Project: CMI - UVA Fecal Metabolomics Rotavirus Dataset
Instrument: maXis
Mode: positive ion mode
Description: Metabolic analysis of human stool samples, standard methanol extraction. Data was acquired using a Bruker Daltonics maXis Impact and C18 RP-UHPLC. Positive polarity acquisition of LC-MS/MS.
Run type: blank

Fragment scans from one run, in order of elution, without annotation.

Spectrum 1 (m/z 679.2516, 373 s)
Ion m/z	Intensity
135.0054	76
208.9668	79
255.1240	62
268.8693	96
283.1114	62
320.9224	71
331.1946	76
336.8199	76
337.0587	74
337.1094	359
338.1115	217
347.2232	62
365.0993	66
365.1401	999
366.1338	71
367.1404	123
368.6740	66
389.2542	54
407.9950	49
413.0031	59
447.0045	57
457.0170	64
461.0047	52
464.9338	69
491.7972	113
508.9388	81
543.4160	64
552.1113	79
565.1622	121
601.7146	54
612.1476	57
614.9779	113
637.3387	74
647.9128	113
677.2958	165
677.4821	81

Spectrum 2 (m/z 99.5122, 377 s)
Ion m/z	Intensity
77.9994	106
82.0341	91
87.0045	232
88.0034	358
92.9504	63
96.0104	376
97.0091	999
97.9800	144
98.0081	182

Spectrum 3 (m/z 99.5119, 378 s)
Ion m/z	Intensity
78.9982	163
81.9605	78
84.9495	122
87.0042	489
88.0035	659
90.0089	122
94.0267	129
96.0094	323
97.0093	999
98.0065	282

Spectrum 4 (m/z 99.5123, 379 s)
Ion m/z	Intensity
78.9987	89
87.0044	262
88.0041	363
93.0001	158
96.0081	128
97.0101	999
97.9987	143
98.0091	143

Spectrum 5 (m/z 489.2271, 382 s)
Ion m/z	Intensity
83.0484	86
91.0543	30
95.0494	31
98.9961	32
101.0292	32
105.0698	999
119.0484	130
121.0636	25
123.0426	28
136.9707	25
137.0938	39
140.0693	27
140.9805	26
141.0701	36
179.0300	40
227.0938	21
231.1234	41
233.0780	25
249.1133	103
249.1474	24
277.0744	30
299.0596	30
316.9292	20
359.2228	56
359.7683	29
363.1760	31
369.1811	68
381.0250	26
385.8171	41
389.1713	21
398.9686	24
405.8697	30
447.2065	23
482.3264	43
487.3609	105
489.2216	26

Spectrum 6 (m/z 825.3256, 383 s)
Ion m/z	Intensity
337.1086	128
338.1085	32
511.1313	26
511.2104	999
512.2133	333
513.2174	133

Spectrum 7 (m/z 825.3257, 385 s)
Ion m/z	Intensity
99.0773	32
105.0714	44
105.9402	28
149.0562	49
172.8851	34
198.8998	36
205.9099	31
229.0779	32
281.9586	41
304.1570	31
308.9054	31
325.0169	43
337.1074	208
338.1001	46
368.2624	37
370.1653	38
379.1235	42
391.1658	40
400.3081	30
407.0537	34
426.8907	34
467.8088	40
511.2096	999
512.2170	398
513.2190	147
513.2924	38
559.8188	43
569.5652	43
663.5869	46
663.8854	29
675.9031	30
726.6009	31
745.8306	36
783.3232	37
792.4109	30
793.9159	43

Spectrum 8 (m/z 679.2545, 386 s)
Ion m/z	Intensity
154.0062	93
166.9102	142
194.1136	119
214.9385	103
216.9806	64
240.0558	145
244.8400	74
273.0716	103
279.1248	71
284.9958	106
337.1101	512
345.9828	81
364.1476	64
365.1371	999
366.1016	68
366.1447	290
367.1412	74
367.2289	61
379.9440	103
392.0199	93
392.1889	126
398.2157	119
412.0140	61
450.0648	161
461.0225	71
477.4527	145
483.1591	52
489.0448	84
518.9708	90
530.2578	52
531.4028	110
533.0106	77
592.7825	106
621.0198	64
632.1166	81
677.4357	48

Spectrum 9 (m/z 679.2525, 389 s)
Ion m/z	Intensity
84.0815	53
133.0126	39
175.9191	51
176.0319	57
185.0134	39
191.8669	37
202.9719	54
206.9628	65
212.9743	43
217.1042	59
240.8716	36
243.1037	70
253.1823	34
309.9335	36
337.0216	84
337.1054	538
338.1055	122
338.9452	51
361.1984	80
365.1365	999
365.9792	34
366.0220	34
366.1398	192
367.1711	36
368.3509	40
369.0228	34
370.9922	40
372.1772	39
377.3030	42
385.1428	42
397.9012	49
417.0806	60
424.0316	46
488.1120	37
602.0000	40
677.4246	42

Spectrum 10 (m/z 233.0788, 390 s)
Ion m/z	Intensity
132.8859	87
132.9651	69
147.0768	73
150.9706	146
152.9302	58
169.0032	109
194.9826	179
206.9795	124
209.9922	62
217.0874	193
233.0812	999

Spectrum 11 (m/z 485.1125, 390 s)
Ion m/z	Intensity
97.0683	130
101.9340	172
102.9498	79
131.0504	110
131.0825	120
132.9037	113
141.1273	124
143.9942	55
163.0721	41
171.0479	103
187.0879	113
191.0070	62
198.9185	120
213.0196	120
216.9070	141
217.1271	120
223.0606	189
225.0466	89
227.0407	148
231.0292	100
250.9993	93
278.9030	106
285.0681	62
287.0768	130
299.0591	86
319.0070	113
324.0106	120
341.1192	199
419.8611	86
442.7719	96
485.1176	999

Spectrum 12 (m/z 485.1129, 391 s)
Ion m/z	Intensity
84.9604	46
109.0984	83
153.9937	73
154.9318	52
159.0212	89
164.0777	48
169.0264	60
174.9928	48
181.0855	97
192.1248	33
211.0959	87
216.0994	62
227.9735	39
252.9716	52
264.9749	50
269.0102	89
276.9840	77
283.0617	75
286.0282	79
299.0532	54
311.9811	52
353.2773	120
358.0847	68
387.0221	52
403.0508	44
456.0534	70
457.1621	66
464.0343	77
485.1198	999

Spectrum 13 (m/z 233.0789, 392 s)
Ion m/z	Intensity
105.0324	108
149.0089	168
151.0798	103
171.9706	129
178.9205	129
219.1330	112
233.0809	999

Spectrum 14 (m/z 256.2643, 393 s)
Ion m/z	Intensity
77.0026	83
82.9437	88
83.0865	78
85.0307	123
107.0821	53
116.1062	100
121.0280	70
139.9949	78
148.9639	75
174.8614	55
192.9026	80
193.1737	113
195.0282	90
202.8618	113
221.1528	70
232.1420	48
253.9145	98
256.2666	999

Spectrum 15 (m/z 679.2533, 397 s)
Ion m/z	Intensity
82.9460	63
93.0680	59
140.9848	61
153.0908	50
169.0625	59
174.9895	59
212.9384	74
233.0754	55
243.0986	78
252.8113	65
257.1323	46
263.1167	74
284.0281	51
306.7668	61
337.1048	338
338.1087	156
344.7610	46
353.2792	63
362.2292	63
365.0833	133
365.1353	999
366.0640	50
366.1518	76
377.9198	74
407.0125	50
407.1752	46
414.7229	61
415.9284	65
419.0685	61
486.4530	84
526.9733	86
539.8852	51
639.2578	61
650.0270	57
653.0452	65
677.4749	133

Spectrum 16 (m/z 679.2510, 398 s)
Ion m/z	Intensity
88.0503	61
90.9760	65
96.9216	65
146.9868	65
149.0566	53
155.1037	53
161.1373	75
175.0322	59
183.9598	51
184.0682	57
197.0795	71
207.1084	63
225.0328	67
225.0769	75
249.1491	111
259.1604	63
263.0247	53
282.9160	93
297.2248	79
337.0604	55
337.1147	330
338.1085	156
344.2301	73
351.2514	57
363.0422	57
363.1786	61
365.1326	999
366.1415	67
412.2068	73
426.3482	65
531.2713	67
553.2800	55
591.1169	53
602.2823	73
633.1125	93
677.4746	285

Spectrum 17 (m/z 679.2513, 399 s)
Ion m/z	Intensity
99.0463	87
112.9870	73
129.0489	104
137.0626	104
140.8474	78
163.0762	68
186.9440	71
197.0912	104
223.0926	99
225.1042	99
251.1264	64
289.0844	104
293.8078	71
305.0352	73
319.1425	71
333.1584	75
334.8527	73
337.1100	712
338.1005	335
340.9775	80
349.2140	80
350.1712	82
350.2584	80
353.2809	75
365.1363	999
366.1432	252
445.2391	90
532.2675	78
540.2706	66
565.1188	73
568.0965	125
597.6243	71
640.1255	66
642.0640	94
677.3631	85
677.4751	97

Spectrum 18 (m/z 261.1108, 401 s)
Ion m/z	Intensity
133.9735	113
134.9694	185
156.9754	101
157.0848	97
173.0981	137
191.0375	52
194.0026	149
216.9274	113
234.1995	133
240.0101	101
241.0040	129
254.8908	101
261.1136	999

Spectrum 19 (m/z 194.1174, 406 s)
Ion m/z	Intensity
107.0472	145
111.9302	124
112.9477	124
134.9805	95
135.0459	251
176.9812	145
194.1188	999

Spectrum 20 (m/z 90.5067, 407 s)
Ion m/z	Intensity
78.9970	370
88.0051	999
88.0237	407
89.0033	351

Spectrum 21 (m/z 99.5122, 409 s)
Ion m/z	Intensity
76.0187	74
78.9979	122
79.9938	55
80.9740	37
83.9964	74
84.9440	67
87.0047	107
88.0032	384
88.0201	67
89.0008	92
97.0085	999
98.0082	470

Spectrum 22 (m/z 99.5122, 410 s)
Ion m/z	Intensity
75.9462	30
78.9992	220
80.9995	47
83.9981	39
88.0045	481
88.9994	91
91.0053	46
93.0017	65
97.0088	999
97.9868	56
98.0078	202

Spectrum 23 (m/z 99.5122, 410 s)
Ion m/z	Intensity
75.9808	64
78.9962	180
79.9949	98
88.0045	656
89.0014	283
94.0007	88
97.0092	999
98.0062	317

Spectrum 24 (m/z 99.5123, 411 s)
Ion m/z	Intensity
78.9988	200
79.9962	45
87.0028	82
88.0044	324
89.0033	81
97.0086	999
98.0066	197

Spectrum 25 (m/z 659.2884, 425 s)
Ion m/z	Intensity
81.0343	47
87.0413	34
118.0855	31
118.9611	28
122.9510	29
123.0420	26
157.1018	31
183.0953	44
186.1267	52
189.1581	21
195.1379	29
224.0839	25
246.0097	32
279.0933	41
292.9409	22
304.7458	26
317.0877	34
324.2037	28
337.1036	31
337.7616	28
348.2249	30
366.1419	35
383.0830	23
409.0098	27
418.3014	38
429.1080	26
437.2680	38
479.1549	31
529.0599	23
563.3845	22
567.4673	27
582.2435	22
612.8890	22
639.2902	41
657.3829	30
659.2868	999

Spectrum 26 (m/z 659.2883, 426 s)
Ion m/z	Intensity
101.0610	54
113.0583	62
117.0956	54
121.1030	60
123.0325	47
137.1104	99
149.0669	67
151.1028	62
158.9569	60
158.9823	45
197.0109	49
203.0575	62
249.0283	43
269.1268	43
280.9462	45
285.9854	50
297.1107	56
309.1335	58
313.2045	63
325.0103	49
325.1629	63
370.7795	54
401.0065	56
417.0700	62
423.1995	65
438.7893	90
439.3076	95
447.2949	101
489.8637	62
496.3341	112
544.9145	52
564.3828	62
579.3879	60
619.3909	56
637.5436	62
659.2886	999

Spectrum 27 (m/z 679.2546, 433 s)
Ion m/z	Intensity
132.9887	86
161.0606	166
162.8972	86
171.0207	96
175.1224	90
181.0242	110
185.9103	113
192.9982	70
194.8727	110
201.0661	120
209.0767	136
224.0762	86
238.1207	163
251.9894	120
264.9995	86
315.9461	83
331.2112	93
337.1055	455
338.1246	96
339.1159	86
365.0467	110
365.1004	219
365.1351	999
366.1411	299
377.8521	80
379.2403	76
469.9275	113
499.7352	100
502.9727	120
516.0225	80
535.8150	113
580.7762	106
590.6212	110
594.9060	76
677.4197	110
677.4637	80

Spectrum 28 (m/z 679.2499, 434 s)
Ion m/z	Intensity
91.0548	110
109.0639	101
136.1171	158
139.0698	175
169.0189	153
195.1367	153
237.1075	70
274.0940	110
286.8093	123
292.9294	145
313.1220	96
329.0224	105
337.1002	552
338.1128	171
339.8881	101
343.9338	92
345.1835	96
347.0638	131
347.1899	110
365.1375	999
365.2017	96
366.1372	232
367.1387	175
368.9459	149
373.7945	140
386.9662	145
399.7176	118
406.9278	83
417.0935	197
421.8311	101
437.4701	145
471.7322	88
528.9247	83
557.6068	96
658.9863	171
676.5387	96

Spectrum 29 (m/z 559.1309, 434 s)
Ion m/z	Intensity
121.0428	35
121.0665	40
141.0848	36
162.0527	49
165.9870	30
184.9858	50
209.0299	48
213.8124	56
223.0635	67
225.0411	32
226.0539	45
239.8069	32
251.0027	30
263.2131	30
269.1503	32
270.9821	31
283.0462	36
286.0134	35
287.0075	35
291.8085	33
297.1066	31
298.0910	57
298.9181	35
299.0637	32
299.7342	30
301.0583	31
320.7933	39
355.0685	41
356.0726	32
357.0645	52
362.3092	49
377.9608	30
405.7591	39
448.7159	37
456.3156	41
559.1342	999

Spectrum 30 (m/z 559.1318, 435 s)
Ion m/z	Intensity
77.0391	33
117.9593	27
149.0321	25
153.0215	33
165.9939	26
182.8703	33
186.8768	29
188.9450	30
193.0785	27
207.0312	55
211.0114	31
217.1041	31
225.0460	27
226.0380	26
227.0183	27
227.0433	31
236.8795	34
267.8134	25
267.9950	29
268.9871	42
274.1058	31
305.8011	26
307.0763	43
309.7552	32
353.0119	37
355.0881	47
357.0767	56
358.0677	49
438.9366	32
469.4210	28
475.7165	32
530.1245	26
536.9969	33
547.1535	32
551.2964	28
559.1313	999

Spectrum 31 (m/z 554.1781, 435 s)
Ion m/z	Intensity
91.0568	149
115.9653	195
117.9609	576
150.0009	132
191.0014	189
207.0332	341
208.0347	172
209.0266	294
212.9174	169
218.9899	202
223.0655	711
225.0436	999
226.0458	232
234.0834	146
243.0613	159
266.9987	139
281.0525	261
285.0123	311
292.9296	146
295.1499	139
297.0828	225
299.0659	936
355.0734	476
357.0745	208
362.9234	149
371.1029	661
372.1049	308
373.0842	334
426.4873	139
430.1134	159
474.9966	149
480.9837	146
497.4680	215
506.4666	139
507.9017	139
510.9736	159

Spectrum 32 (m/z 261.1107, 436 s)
Ion m/z	Intensity
76.9329	105
99.9678	89
112.0593	109
116.9748	119
176.1445	125
182.9964	145
185.8919	102
203.0674	76
217.9106	89
239.9978	125
243.8870	66
254.9276	76
255.8867	119
261.1104	999

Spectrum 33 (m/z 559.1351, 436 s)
Ion m/z	Intensity
86.0981	22
123.0450	19
178.1514	20
181.1585	19
223.0630	33
224.0679	19
225.0402	33
226.0394	26
227.0395	40
229.0249	20
233.8979	20
250.9780	18
256.9878	19
260.9124	19
261.1052	19
270.8997	17
282.9748	23
283.8555	22
300.0631	53
301.0746	20
305.0160	19
337.1202	22
347.3680	19
356.0870	19
357.0680	92
365.1328	37
371.1025	22
373.1086	53
449.8019	22
459.9913	22
479.7968	18
509.8418	18
517.9939	21
542.2450	19
546.9942	29
559.1324	999

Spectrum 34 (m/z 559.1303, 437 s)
Ion m/z	Intensity
89.0599	64
95.0510	38
97.0653	31
98.9564	30
103.9908	38
165.0868	28
184.9907	33
193.0002	31
218.8041	30
225.0460	75
228.0418	40
229.1124	25
233.0293	31
263.7909	25
268.8105	38
283.0459	31
289.0604	34
297.0967	38
299.0692	56
331.7581	29
337.1103	31
342.7754	29
350.7674	27
350.9652	32
357.0741	90
358.0662	44
373.1262	41
420.1182	32
420.2393	26
467.8156	28
468.7609	36
511.6682	34
515.3557	35
532.6934	34
557.3040	34
559.1315	999

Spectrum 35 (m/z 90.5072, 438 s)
Ion m/z	Intensity
79.9386	84
82.9993	208
86.9430	159
87.0049	164
88.0063	999
88.9985	102

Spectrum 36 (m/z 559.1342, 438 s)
Ion m/z	Intensity
123.0791	114
123.9091	65
133.9736	122
162.9083	137
172.0000	175
186.8608	133
189.0168	95
197.0281	118
209.0316	95
213.8174	125
224.0629	95
225.0603	99
237.0720	144
242.9416	91
247.8261	110
254.1092	80
258.8977	114
277.1064	99
299.9017	125
306.2368	95
330.1436	118
341.0099	103
355.0608	87
357.0596	106
362.9558	68
363.3020	125
403.2270	80
403.8078	140
463.9781	122
465.0282	114
485.2384	68
515.3710	125
534.6600	87
535.8178	163
541.2603	84
559.1392	999

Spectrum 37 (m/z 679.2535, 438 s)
Ion m/z	Intensity
134.9942	89
175.0365	74
186.8733	66
193.8094	96
205.1068	93
207.0170	52
215.1470	101
226.9977	54
227.0117	64
237.8916	71
243.0997	84
277.2106	103
280.7437	64
296.7115	81
297.8514	57
332.7307	69
337.1054	807
337.1698	54
339.1093	81
365.1381	999
366.1385	209
367.1540	98
368.1572	113
395.8516	69
437.6806	52
460.6998	69
466.1346	66
506.7592	69
507.7320	54
515.2172	81
525.8036	54
537.5278	98
556.6042	71
560.6062	49
561.2925	81
621.4025	89

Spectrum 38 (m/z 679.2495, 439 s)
Ion m/z	Intensity
83.0515	69
124.0768	95
137.8551	47
146.0030	84
175.0062	77
176.9804	62
177.1075	115
187.8704	60
189.0085	62
197.0483	66
235.1386	64
284.9822	69
337.1052	428
337.6932	47
338.1157	151
346.1876	71
353.1955	71
364.1431	53
365.0943	80
365.1367	999
365.1764	66
366.1515	228
367.1565	157
369.0801	91
379.1193	66
416.7372	62
439.1948	106
444.6768	53
450.3620	82
516.1078	49
532.9595	82
574.5164	86
609.5933	60
613.5787	73
634.6012	60
663.4733	73

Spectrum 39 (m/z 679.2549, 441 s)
Ion m/z	Intensity
82.0733	202
105.0336	206
106.0353	111
138.0732	169
144.9967	136
150.9691	169
177.0561	120
188.1092	132
204.8907	140
217.8444	116
219.9385	116
225.0013	169
229.8987	116
250.2591	136
261.1123	153
267.1278	107
337.1144	702
338.1111	99
339.1490	120
361.2781	182
365.1333	999
365.1880	140
367.1518	107
369.8693	116
389.1382	111
391.2280	95
418.6947	95
427.2729	157
469.6774	124
490.7025	165
561.4320	99
596.5568	116
619.4804	128
636.0137	169
642.5113	103
677.4396	107

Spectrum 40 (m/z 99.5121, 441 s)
Ion m/z	Intensity
77.8843	23
78.9981	142
83.9934	33
84.8788	31
88.0038	554
89.0033	73
97.0095	999
98.0058	101
